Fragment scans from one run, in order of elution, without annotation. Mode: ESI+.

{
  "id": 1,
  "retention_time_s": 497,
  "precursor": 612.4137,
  "mz": [117.091, 179.067, 269.134, 315.096, 317.172, 351.142, 365.137, 389.251, 561.249, 608.918, 609.336, 609.410, 609.850, 609.910, 610.320, 610.354, 610.410, 612.415],
  "relInt": [1, 1, 1, 1, 2, 1, 1, 1, 1, 1, 1, 9, 2, 6, 1, 1, 4, 100]
}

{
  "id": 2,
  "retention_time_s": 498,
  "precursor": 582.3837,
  "mz": [133.085, 235.003, 261.132, 262.994, 267.155, 337.105, 496.339, 532.337, 532.848, 535.296, 579.389, 579.865, 580.390, 580.869, 582.387],
  "relInt": [2, 3, 2, 5, 3, 2, 2, 3, 2, 3, 14, 2, 6, 2, 100]
}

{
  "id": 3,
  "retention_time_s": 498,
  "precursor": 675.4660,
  "mz": [337.106, 338.105, 349.181, 365.137, 366.141, 671.466, 671.949, 672.453, 672.939, 673.487, 673.926, 675.465],
  "relInt": [14, 1, 2, 29, 4, 1, 2, 6, 3, 34, 1, 100]
}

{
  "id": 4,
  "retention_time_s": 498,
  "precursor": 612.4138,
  "mz": [209.057, 259.032, 269.135, 283.262, 315.097, 317.171, 389.173, 417.243, 609.332, 609.410, 609.909, 610.347, 610.411, 612.415],
  "relInt": [1, 1, 1, 1, 1, 2, 1, 1, 2, 4, 2, 1, 2, 100]
}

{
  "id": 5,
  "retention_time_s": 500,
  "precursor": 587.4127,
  "mz": [143.034, 171.029, 233.092, 245.097, 261.133, 295.156, 323.152, 331.169, 379.207, 380.214, 397.220, 411.363, 533.253, 535.291, 584.375, 584.423, 585.433, 587.413],
  "relInt": [2, 1, 1, 1, 1, 1, 1, 1, 2, 1, 3, 2, 1, 2, 1, 1, 13, 100]
}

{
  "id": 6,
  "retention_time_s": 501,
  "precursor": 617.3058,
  "mz": [179.068, 259.036, 269.136, 275.027, 315.097, 317.173, 331.091, 389.171, 475.994, 477.984, 540.005, 558.014, 561.247, 613.424, 613.921, 614.429, 615.437, 617.307],
  "relInt": [7, 14, 20, 8, 30, 10, 9, 15, 8, 13, 32, 12, 9, 19, 43, 41, 35, 100]
}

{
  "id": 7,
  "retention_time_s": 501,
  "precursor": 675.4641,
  "mz": [337.105, 338.105, 349.183, 359.220, 365.137, 366.140, 671.943, 672.457, 672.938, 673.484, 673.940, 675.466],
  "relInt": [14, 2, 2, 2, 34, 5, 2, 8, 5, 30, 2, 100]
}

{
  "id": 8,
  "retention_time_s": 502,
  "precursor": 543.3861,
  "mz": [217.105, 337.107, 505.297, 540.394, 541.299, 541.408, 543.387],
  "relInt": [1, 1, 1, 1, 1, 12, 100]
}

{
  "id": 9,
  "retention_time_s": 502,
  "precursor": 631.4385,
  "mz": [117.090, 305.154, 319.224, 335.220, 474.291, 485.344, 505.291, 606.378, 627.930, 628.416, 628.910, 629.306, 629.457, 629.870, 629.918, 631.439],
  "relInt": [1, 1, 1, 1, 1, 1, 1, 1, 2, 5, 3, 1, 22, 1, 1, 100]
}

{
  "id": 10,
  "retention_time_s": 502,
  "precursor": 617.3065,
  "mz": [179.067, 269.135, 315.098, 331.954, 389.172, 393.971, 413.974, 475.994, 477.990, 540.005, 558.013, 561.243, 613.421, 613.919, 614.428, 614.918, 615.437, 617.309],
  "relInt": [16, 20, 32, 9, 20, 10, 11, 19, 26, 58, 20, 11, 28, 77, 73, 11, 54, 100]
}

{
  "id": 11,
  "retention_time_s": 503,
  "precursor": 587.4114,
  "mz": [261.134, 284.270, 331.168, 411.362, 412.359, 519.263, 535.292, 541.289, 542.294, 553.305, 558.021, 567.357, 584.388, 584.891, 585.255, 585.432, 585.875, 587.413],
  "relInt": [2, 1, 1, 3, 1, 1, 2, 2, 1, 1, 1, 1, 3, 2, 1, 14, 1, 100]
}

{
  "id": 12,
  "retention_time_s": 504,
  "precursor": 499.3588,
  "mz": [81.068, 243.132, 397.293, 415.317, 439.358, 443.316, 455.352, 483.341, 484.348, 496.339, 497.279, 497.375, 499.361],
  "relInt": [1, 1, 1, 1, 1, 1, 2, 4, 1, 1, 5, 11, 100]
}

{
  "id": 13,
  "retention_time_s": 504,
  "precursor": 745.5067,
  "mz": [309.278, 310.281, 742.455, 742.505, 742.559, 743.487, 743.945, 745.507],
  "relInt": [1, 1, 1, 1, 1, 2, 1, 100]
}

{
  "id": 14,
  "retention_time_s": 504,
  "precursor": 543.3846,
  "mz": [217.106, 499.340, 501.358, 505.285, 507.339, 540.355, 541.301, 541.353, 541.405, 543.387],
  "relInt": [1, 1, 1, 1, 1, 2, 1, 2, 10, 100]
}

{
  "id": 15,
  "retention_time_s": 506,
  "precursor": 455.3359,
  "mz": [107.086, 119.086, 123.119, 134.103, 149.131, 175.152, 435.331, 437.340, 438.351, 452.319, 452.519, 453.339, 453.524, 455.334],
  "relInt": [1, 1, 1, 1, 1, 1, 1, 3, 1, 2, 7, 7, 4, 100]
}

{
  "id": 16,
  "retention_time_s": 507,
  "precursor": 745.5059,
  "mz": [541.289, 609.278, 742.505, 742.992, 743.503, 745.507],
  "relInt": [1, 1, 1, 1, 3, 100]
}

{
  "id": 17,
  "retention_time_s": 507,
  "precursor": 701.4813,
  "mz": [438.287, 697.961, 698.479, 699.389, 699.467, 699.943, 701.481],
  "relInt": [1, 1, 1, 1, 2, 1, 100]
}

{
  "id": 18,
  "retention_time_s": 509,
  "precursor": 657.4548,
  "mz": [653.935, 654.438, 654.938, 655.365, 655.444, 657.455],
  "relInt": [1, 1, 1, 1, 2, 100]
}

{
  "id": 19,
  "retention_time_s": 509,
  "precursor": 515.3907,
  "mz": [477.336, 495.341, 513.353, 515.391],
  "relInt": [4, 3, 14, 100]
}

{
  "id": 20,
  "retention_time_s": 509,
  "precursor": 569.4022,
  "mz": [158.963, 226.949, 566.378, 567.365, 567.864, 569.402],
  "relInt": [1, 1, 1, 3, 1, 100]
}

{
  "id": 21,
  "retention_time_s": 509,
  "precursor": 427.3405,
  "mz": [109.099, 119.085, 121.101, 133.099, 135.116, 145.102, 158.967, 161.132, 220.931, 424.490, 425.495, 427.339],
  "relInt": [2, 2, 2, 3, 4, 4, 4, 3, 3, 12, 5, 100]
}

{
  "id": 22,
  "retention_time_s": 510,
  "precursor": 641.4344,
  "mz": [117.091, 175.133, 305.156, 611.404, 637.909, 638.422, 638.906, 639.325, 639.433, 639.710, 639.899, 641.436],
  "relInt": [1, 1, 3, 1, 1, 3, 1, 1, 5, 1, 1, 100]
}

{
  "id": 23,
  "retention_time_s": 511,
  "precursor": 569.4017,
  "mz": [158.964, 226.950, 287.143, 390.857, 460.817, 566.365, 566.428, 567.379, 567.877, 569.403],
  "relInt": [2, 3, 1, 1, 1, 1, 1, 5, 1, 100]
}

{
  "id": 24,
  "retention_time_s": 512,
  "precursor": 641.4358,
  "mz": [117.091, 305.158, 638.411, 638.902, 639.428, 639.888, 641.436],
  "relInt": [1, 2, 1, 1, 3, 1, 100]
}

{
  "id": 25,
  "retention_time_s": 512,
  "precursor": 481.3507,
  "mz": [439.324, 441.234, 478.293, 478.339, 478.535, 479.327, 479.364, 481.349],
  "relInt": [4, 5, 3, 15, 3, 19, 13, 100]
}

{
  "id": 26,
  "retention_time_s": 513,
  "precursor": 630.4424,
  "mz": [117.091, 175.132, 233.174, 313.190, 331.209, 371.241, 389.252, 447.290, 448.307, 450.743, 485.348, 505.334, 563.380, 621.419, 626.913, 627.437, 627.925, 628.444],
  "relInt": [37, 35, 14, 9, 11, 10, 51, 39, 10, 11, 11, 23, 20, 19, 13, 100, 23, 41]
}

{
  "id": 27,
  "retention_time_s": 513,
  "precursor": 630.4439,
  "mz": [117.092, 175.132, 233.175, 313.198, 371.239, 389.249, 429.278, 447.295, 485.346, 505.336, 563.369, 621.416, 622.422, 626.917, 627.338, 627.438, 627.917, 628.440],
  "relInt": [59, 20, 13, 18, 11, 34, 14, 42, 13, 40, 32, 23, 12, 30, 17, 100, 15, 50]
}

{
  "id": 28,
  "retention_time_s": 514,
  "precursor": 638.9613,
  "mz": [117.091, 233.174, 303.144, 305.157, 331.210, 389.251, 447.293, 505.335, 563.374, 571.397, 621.426, 635.421, 635.486, 635.927, 636.394, 636.442, 636.486, 637.424],
  "relInt": [32, 31, 19, 58, 32, 53, 38, 20, 27, 21, 20, 27, 37, 24, 38, 27, 37, 100]
}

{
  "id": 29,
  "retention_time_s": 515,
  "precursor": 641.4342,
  "mz": [117.092, 305.155, 389.255, 563.375, 571.396, 638.408, 638.924, 639.433, 641.435],
  "relInt": [1, 1, 1, 1, 1, 1, 1, 1, 100]
}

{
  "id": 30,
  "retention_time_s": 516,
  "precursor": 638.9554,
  "mz": [117.092, 175.132, 303.144, 305.157, 371.240, 389.250, 447.293, 505.330, 563.380, 571.399, 572.401, 621.410, 635.423, 635.483, 636.068, 636.414, 636.482, 637.400],
  "relInt": [41, 27, 19, 50, 25, 34, 34, 27, 23, 79, 17, 17, 45, 47, 21, 32, 25, 100]
}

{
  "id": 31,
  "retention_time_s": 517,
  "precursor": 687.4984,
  "mz": [349.184, 350.186, 529.370, 573.395, 616.441, 640.423, 640.940, 641.428, 683.932, 684.430, 684.960, 685.361, 685.483, 685.941, 687.497],
  "relInt": [15, 3, 2, 1, 2, 5, 2, 1, 2, 4, 3, 2, 42, 3, 100]
}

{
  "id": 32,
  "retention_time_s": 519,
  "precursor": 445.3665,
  "mz": [123.118, 179.069, 259.032, 315.100, 333.111, 389.172, 443.334],
  "relInt": [4, 3, 4, 4, 6, 6, 100]
}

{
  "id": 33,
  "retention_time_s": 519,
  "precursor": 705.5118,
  "mz": [117.092, 158.082, 226.954, 337.101, 365.087, 365.135, 366.138, 540.465, 542.439, 571.398, 670.460, 670.946, 701.520, 701.947, 702.511, 703.492, 703.948, 705.511],
  "relInt": [1, 1, 1, 2, 1, 18, 3, 1, 3, 1, 1, 1, 1, 1, 6, 15, 3, 100]
}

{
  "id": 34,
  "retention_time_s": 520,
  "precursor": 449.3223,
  "mz": [446.308, 447.292, 449.324],
  "relInt": [9, 10, 100]
}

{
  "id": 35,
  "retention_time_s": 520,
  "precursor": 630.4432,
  "mz": [115.076, 195.101, 233.174, 311.183, 321.244, 371.244, 387.243, 447.292, 485.343, 503.315, 505.323, 561.372, 563.376, 622.420, 626.916, 627.432, 627.914, 628.440],
  "relInt": [67, 12, 10, 13, 8, 12, 11, 13, 10, 12, 9, 9, 11, 9, 32, 100, 21, 45]
}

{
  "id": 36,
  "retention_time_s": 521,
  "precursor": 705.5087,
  "mz": [140.069, 156.102, 158.083, 365.135, 366.136, 524.433, 540.458, 541.470, 542.442, 543.442, 670.402, 670.452, 701.514, 702.516, 703.386, 703.488, 703.950, 705.511],
  "relInt": [2, 2, 2, 16, 3, 3, 7, 3, 16, 4, 1, 1, 2, 6, 2, 10, 2, 100]
}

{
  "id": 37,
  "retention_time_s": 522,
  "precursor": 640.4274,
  "mz": [115.073, 133.086, 173.116, 305.159, 325.202, 337.109, 529.377, 571.405, 590.387, 604.405, 637.203, 637.404, 637.496, 637.913, 638.424, 638.503, 638.912, 640.427],
  "relInt": [1, 1, 1, 4, 1, 1, 1, 1, 1, 1, 1, 3, 3, 1, 4, 2, 3, 100]
}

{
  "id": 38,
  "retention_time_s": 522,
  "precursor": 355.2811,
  "mz": [353.224, 355.280],
  "relInt": [6, 100]
}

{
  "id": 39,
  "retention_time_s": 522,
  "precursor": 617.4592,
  "mz": [291.935, 317.172, 331.951, 351.962, 393.966, 413.975, 415.972, 455.983, 457.985, 475.993, 477.990, 540.007, 558.017, 614.423, 614.462, 615.440, 615.894, 617.459],
  "relInt": [2, 2, 3, 2, 3, 4, 4, 4, 2, 5, 7, 19, 7, 3, 3, 14, 2, 100]
}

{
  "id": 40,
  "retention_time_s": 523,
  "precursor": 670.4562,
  "mz": [90.978, 117.090, 175.132, 447.298, 505.339, 640.438, 640.924, 666.934, 667.393, 667.449, 667.512, 667.927, 668.453, 668.512, 668.913, 670.458],
  "relInt": [1, 1, 1, 1, 1, 1, 1, 1, 2, 2, 5, 1, 2, 2, 1, 100]
}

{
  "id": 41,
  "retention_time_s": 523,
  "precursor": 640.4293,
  "mz": [115.075, 157.121, 305.159, 317.174, 322.868, 337.110, 390.849, 460.812, 485.339, 637.407, 637.506, 637.746, 637.912, 638.350, 638.422, 638.501, 638.909, 640.429],
  "relInt": [1, 1, 6, 1, 1, 1, 1, 1, 1, 7, 5, 1, 3, 1, 4, 2, 3, 100]
}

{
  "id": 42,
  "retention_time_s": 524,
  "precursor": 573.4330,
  "mz": [261.107, 337.103, 365.137, 411.365, 443.337, 570.367, 570.440, 571.373, 571.415, 571.872, 573.434],
  "relInt": [1, 1, 1, 1, 1, 1, 1, 3, 7, 2, 100]
}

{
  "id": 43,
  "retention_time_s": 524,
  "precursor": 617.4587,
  "mz": [317.172, 331.951, 337.107, 351.961, 393.970, 413.974, 415.969, 455.988, 475.994, 477.987, 540.005, 558.012, 614.398, 614.464, 615.398, 615.442, 615.900, 617.461],
  "relInt": [2, 1, 1, 2, 4, 2, 2, 2, 3, 7, 13, 5, 1, 3, 4, 7, 2, 100]
}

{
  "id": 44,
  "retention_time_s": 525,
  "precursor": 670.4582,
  "mz": [117.091, 447.293, 667.387, 667.445, 667.511, 667.887, 668.435, 668.520, 670.458],
  "relInt": [1, 1, 1, 1, 2, 1, 1, 1, 100]
}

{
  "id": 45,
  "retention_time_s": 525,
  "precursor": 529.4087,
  "mz": [399.305, 485.358, 527.337, 527.398, 529.409],
  "relInt": [1, 1, 2, 3, 100]
}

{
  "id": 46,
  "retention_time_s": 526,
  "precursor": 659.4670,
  "mz": [117.091, 157.122, 175.135, 186.124, 233.175, 305.156, 313.198, 331.207, 389.252, 447.290, 505.337, 506.339, 563.374, 621.422, 656.432, 656.471, 656.950, 657.489],
  "relInt": [26, 9, 24, 10, 11, 27, 11, 8, 21, 20, 22, 8, 15, 12, 11, 12, 8, 100]
}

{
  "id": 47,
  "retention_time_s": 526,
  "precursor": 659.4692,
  "mz": [117.091, 175.133, 233.175, 305.156, 313.197, 331.210, 371.239, 389.252, 429.279, 447.294, 505.336, 506.338, 563.372, 621.413, 622.428, 656.466, 657.493, 659.474],
  "relInt": [30, 18, 12, 37, 14, 10, 8, 18, 9, 28, 23, 9, 18, 20, 8, 15, 100, 39]
}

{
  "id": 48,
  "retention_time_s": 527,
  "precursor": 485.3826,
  "mz": [240.913, 482.562, 483.351, 485.383],
  "relInt": [1, 1, 3, 100]
}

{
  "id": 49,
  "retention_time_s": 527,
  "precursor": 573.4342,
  "mz": [257.029, 261.112, 275.164, 337.105, 365.134, 460.817, 507.299, 570.438, 571.311, 571.371, 571.420, 571.862, 573.435],
  "relInt": [1, 1, 1, 1, 1, 1, 1, 2, 1, 4, 10, 1, 100]
}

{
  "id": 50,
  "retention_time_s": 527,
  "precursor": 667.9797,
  "mz": [117.092, 157.104, 175.132, 186.125, 233.172, 313.200, 331.211, 387.236, 389.248, 447.296, 505.337, 563.380, 621.419, 664.468, 664.934, 665.487, 666.433],
  "relInt": [56, 18, 23, 24, 18, 30, 21, 19, 35, 44, 33, 44, 22, 50, 19, 100, 45]
}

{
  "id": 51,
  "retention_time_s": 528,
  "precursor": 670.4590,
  "mz": [389.251, 407.207, 447.292, 505.337, 667.393, 667.446, 667.506, 670.459],
  "relInt": [1, 1, 1, 1, 1, 1, 1, 100]
}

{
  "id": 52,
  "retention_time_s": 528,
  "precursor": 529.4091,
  "mz": [485.349, 526.422, 527.391, 529.409],
  "relInt": [1, 1, 4, 100]
}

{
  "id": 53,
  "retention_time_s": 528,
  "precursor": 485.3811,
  "mz": [360.848, 441.254, 467.401, 482.560, 483.348, 485.382],
  "relInt": [1, 1, 1, 1, 4, 100]
}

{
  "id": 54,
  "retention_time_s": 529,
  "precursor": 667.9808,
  "mz": [117.091, 157.104, 157.122, 175.135, 233.175, 313.198, 331.209, 389.248, 447.294, 505.337, 563.375, 621.425, 664.471, 664.946, 665.436, 665.490, 666.449],
  "relInt": [37, 25, 20, 30, 23, 25, 23, 47, 60, 28, 43, 24, 57, 21, 55, 100, 59]
}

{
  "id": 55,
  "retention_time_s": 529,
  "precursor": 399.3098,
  "mz": [337.105, 397.290, 397.329, 399.310],
  "relInt": [4, 7, 19, 100]
}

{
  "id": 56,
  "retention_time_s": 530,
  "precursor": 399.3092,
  "mz": [397.285, 397.330, 399.309],
  "relInt": [3, 17, 100]
}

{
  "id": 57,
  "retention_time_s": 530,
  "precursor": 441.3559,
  "mz": [107.085, 111.117, 213.165, 389.178, 438.345, 438.505, 439.352, 439.507, 441.356],
  "relInt": [2, 2, 2, 2, 13, 20, 9, 12, 100]
}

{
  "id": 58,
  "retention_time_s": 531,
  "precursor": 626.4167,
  "mz": [414.984, 478.987, 541.012, 542.012, 559.019, 590.409, 622.033, 622.906, 623.033, 623.361, 623.419, 623.735, 623.865, 623.919, 624.036, 624.427, 624.914, 626.414],
  "relInt": [2, 4, 8, 2, 7, 2, 7, 4, 100, 7, 11, 3, 2, 4, 29, 7, 3, 27]
}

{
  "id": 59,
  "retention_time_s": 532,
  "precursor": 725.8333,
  "mz": [273.194, 337.106, 351.231, 380.245, 447.289, 467.307, 496.336, 554.368, 621.422, 679.461, 706.152, 706.821, 722.394, 722.473, 722.969, 723.410, 723.494, 725.834],
  "relInt": [2, 3, 3, 3, 2, 4, 3, 2, 3, 4, 3, 2, 2, 5, 4, 3, 13, 100]
}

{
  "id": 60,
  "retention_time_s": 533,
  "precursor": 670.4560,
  "mz": [115.073, 445.275, 459.320, 619.402, 652.411, 666.742, 667.080, 667.429, 667.752, 667.901, 667.953, 668.087, 668.395, 668.457, 668.506, 668.727, 668.908, 670.456],
  "relInt": [1, 1, 1, 1, 1, 1, 3, 4, 1, 1, 2, 1, 1, 3, 2, 1, 1, 100]
}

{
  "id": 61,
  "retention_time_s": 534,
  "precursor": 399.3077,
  "mz": [95.086, 105.070, 121.103, 157.101, 159.116, 163.113, 173.131, 175.113, 291.270, 365.323, 383.330, 397.286, 397.329, 399.308],
  "relInt": [3, 6, 4, 3, 5, 3, 4, 6, 3, 5, 12, 4, 4, 100]
}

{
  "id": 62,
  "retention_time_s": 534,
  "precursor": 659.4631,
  "mz": [115.076, 305.156, 306.159, 311.188, 387.234, 445.276, 561.370, 637.392, 637.728, 638.070, 655.432, 655.936, 656.439, 656.477, 656.929, 657.382, 657.491],
  "relInt": [13, 26, 5, 3, 5, 5, 4, 5, 4, 3, 2, 9, 12, 9, 3, 6, 100]
}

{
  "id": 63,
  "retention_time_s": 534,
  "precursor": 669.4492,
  "mz": [115.076, 117.091, 143.106, 387.239, 447.297, 459.324, 633.407, 633.936, 665.481, 666.435, 666.497, 666.747, 666.914, 667.080, 667.452, 667.746, 667.899, 669.449],
  "relInt": [1, 1, 2, 1, 1, 1, 1, 1, 1, 1, 4, 2, 1, 3, 5, 1, 1, 100]
}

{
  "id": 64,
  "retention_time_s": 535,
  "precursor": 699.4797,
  "mz": [117.090, 175.131, 226.949, 311.291, 349.183, 401.226, 459.321, 669.442, 669.948, 670.452, 696.093, 696.450, 696.755, 696.955, 697.376, 697.465, 697.965, 699.478],
  "relInt": [1, 2, 2, 2, 4, 1, 2, 2, 1, 1, 1, 5, 1, 2, 1, 9, 5, 100]
}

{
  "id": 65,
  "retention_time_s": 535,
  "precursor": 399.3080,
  "mz": [365.322, 397.296, 399.307],
  "relInt": [3, 4, 100]
}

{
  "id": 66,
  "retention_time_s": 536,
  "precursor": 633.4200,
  "mz": [158.965, 226.952, 333.204, 337.108, 598.389, 608.041, 608.370, 608.715, 622.391, 630.417, 630.463, 630.910, 631.421, 631.638, 631.840, 633.420],
  "relInt": [3, 7, 5, 3, 3, 3, 8, 3, 2, 23, 29, 18, 84, 2, 3, 100]
}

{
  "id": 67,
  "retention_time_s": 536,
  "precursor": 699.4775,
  "mz": [117.089, 175.132, 337.104, 349.182, 389.251, 401.228, 447.295, 505.336, 669.452, 696.455, 696.953, 697.462, 697.967, 699.478],
  "relInt": [1, 1, 1, 2, 1, 1, 1, 1, 1, 1, 1, 4, 2, 100]
}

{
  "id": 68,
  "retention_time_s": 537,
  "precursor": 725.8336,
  "mz": [313.200, 337.102, 380.246, 389.248, 409.262, 438.279, 467.306, 525.358, 621.318, 706.147, 706.495, 722.377, 722.461, 722.961, 723.409, 723.499, 724.164, 725.833],
  "relInt": [2, 3, 2, 2, 2, 2, 2, 2, 2, 2, 2, 2, 4, 2, 2, 11, 2, 100]
}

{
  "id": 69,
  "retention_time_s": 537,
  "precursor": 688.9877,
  "mz": [117.091, 175.134, 255.159, 313.201, 331.210, 389.248, 447.292, 479.265, 505.334, 506.336, 563.380, 621.412, 679.454, 685.481, 686.446, 686.488, 686.945, 687.394],
  "relInt": [100, 34, 26, 31, 25, 63, 91, 24, 58, 27, 43, 30, 28, 89, 78, 62, 59, 23]
}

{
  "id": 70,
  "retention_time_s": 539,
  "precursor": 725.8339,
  "mz": [117.091, 337.106, 351.223, 409.266, 438.288, 438.793, 467.307, 496.334, 554.883, 621.315, 621.409, 679.462, 699.485, 722.476, 723.397, 723.498, 723.968, 725.833],
  "relInt": [2, 2, 2, 2, 2, 2, 2, 2, 2, 2, 2, 2, 2, 3, 2, 5, 2, 100]
}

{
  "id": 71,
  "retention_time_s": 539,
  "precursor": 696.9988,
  "mz": [117.091, 157.103, 157.123, 175.132, 186.122, 233.176, 255.156, 331.211, 349.180, 389.246, 447.292, 505.341, 563.378, 621.418, 679.458, 693.456, 694.462, 695.459],
  "relInt": [44, 31, 23, 44, 23, 26, 22, 30, 42, 27, 40, 45, 55, 38, 22, 100, 71, 60]
}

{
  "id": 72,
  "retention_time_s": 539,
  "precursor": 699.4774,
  "mz": [117.091, 349.183, 389.250, 447.293, 563.379, 697.461, 699.478],
  "relInt": [1, 1, 1, 1, 1, 1, 100]
}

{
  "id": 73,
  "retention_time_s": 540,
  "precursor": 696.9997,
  "mz": [117.091, 157.104, 175.132, 186.123, 233.174, 255.155, 313.196, 349.184, 389.250, 447.289, 505.345, 506.340, 563.374, 621.416, 679.458, 693.453, 694.454, 695.472],
  "relInt": [39, 22, 38, 16, 29, 15, 24, 23, 42, 51, 41, 17, 31, 26, 16, 100, 71, 47]
}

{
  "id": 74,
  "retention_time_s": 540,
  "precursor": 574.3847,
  "mz": [261.108, 322.867, 337.103, 365.136, 571.356, 571.418, 571.894, 572.420, 574.389],
  "relInt": [3, 3, 10, 3, 8, 77, 3, 32, 100]
}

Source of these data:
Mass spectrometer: impact
Sample: run type: blank; method: C18 RP-UHPLC, positive mode, Bruker Maxis Impact
Project: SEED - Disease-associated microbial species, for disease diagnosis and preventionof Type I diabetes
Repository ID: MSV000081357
